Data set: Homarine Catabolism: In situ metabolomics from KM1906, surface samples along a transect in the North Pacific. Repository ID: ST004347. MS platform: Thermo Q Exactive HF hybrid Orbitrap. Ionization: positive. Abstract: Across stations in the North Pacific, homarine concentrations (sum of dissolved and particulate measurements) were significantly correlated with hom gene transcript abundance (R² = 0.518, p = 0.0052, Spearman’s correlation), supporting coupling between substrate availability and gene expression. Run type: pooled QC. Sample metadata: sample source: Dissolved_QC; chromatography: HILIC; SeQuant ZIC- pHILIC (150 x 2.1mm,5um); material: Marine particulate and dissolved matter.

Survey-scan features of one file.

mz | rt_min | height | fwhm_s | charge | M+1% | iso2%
158.027 | 0.08 | 3.5e6 | 4 | 1 | 6 | 4
95.050 | 0.08 | 1.5e6 | 4 | - | - | -
102.092 | 0.08 | 9.5e5 | 4 | - | - | -
61.040 | 0.08 | 8.8e5 | 3 | - | - | -
60.045 | 0.08 | 5.2e5 | 3 | - | - | -
236.072 | 0.08 | 4.5e5 | 5 | - | - | -
210.059 | 0.08 | 3.1e5 | 5 | - | - | -
77.039 | 0.08 | 2.1e5 | 3 | - | - | -
105.045 | 0.08 | 1.5e5 | 4 | - | - | -
219.048 | 0.08 | 1.5e5 | 4 | - | - | -
170.027 | 0.08 | 1.2e5 | 7 | - | - | -
99.056 | 0.08 | 9.8e4 | 24 | - | - | -
113.108 | 0.09 | 1.9e8 | 3 | - | - | -
74.097 | 0.09 | 1.4e8 | 3 | 1 | 4 | -
72.082 | 0.09 | 7.6e7 | 3 | 1 | 4 | -
214.090 | 0.09 | 5.6e7 | 4 | 1 | 10 | 5
157.134 | 0.09 | 5.1e7 | 3 | - | - | -
96.081 | 0.09 | 4.1e7 | 3 | - | - | -
88.076 | 0.09 | 2.5e7 | 3 | 1 | 4 | -
132.102 | 0.09 | 1.9e7 | 3 | 1 | 6 | -
114.092 | 0.09 | 1.7e7 | 3 | 1 | 5 | -
116.107 | 0.09 | 1.5e7 | 3 | - | - | -
98.097 | 0.09 | 1.1e7 | 3 | - | - | -
112.076 | 0.09 | 9.2e6 | 3 | 1 | 5 | -
100.113 | 0.09 | 7.9e6 | 3 | - | - | -
70.066 | 0.09 | 7.5e6 | 3 | - | - | -
231.116 | 0.09 | 7.3e6 | 4 | 1 | 10 | 4
118.066 | 0.09 | 5.9e6 | 7 | 1 | 9 | -
158.165 | 0.09 | 5.3e6 | 3 | - | - | -
259.148 | 0.09 | 4.0e6 | 3 | 1 | 14 | 4
87.092 | 0.09 | 3.8e6 | 8 | - | - | -
130.087 | 0.09 | 3.7e6 | 3 | - | - | -
131.118 | 0.09 | 2.9e6 | 9 | 1 | 4 | -
102.128 | 0.09 | 2.7e6 | 3 | - | - | -
158.118 | 0.09 | 2.4e6 | 3 | - | - | -
140.107 | 0.09 | 2.2e6 | 3 | - | - | -
141.001 | 0.09 | 1.6e6 | 4 | 1 | 6 | -
144.139 | 0.09 | 1.5e6 | 3 | - | - | -
85.077 | 0.09 | 1.5e6 | 7 | - | - | -
90.092 | 0.09 | 1.3e6 | 3 | - | - | -
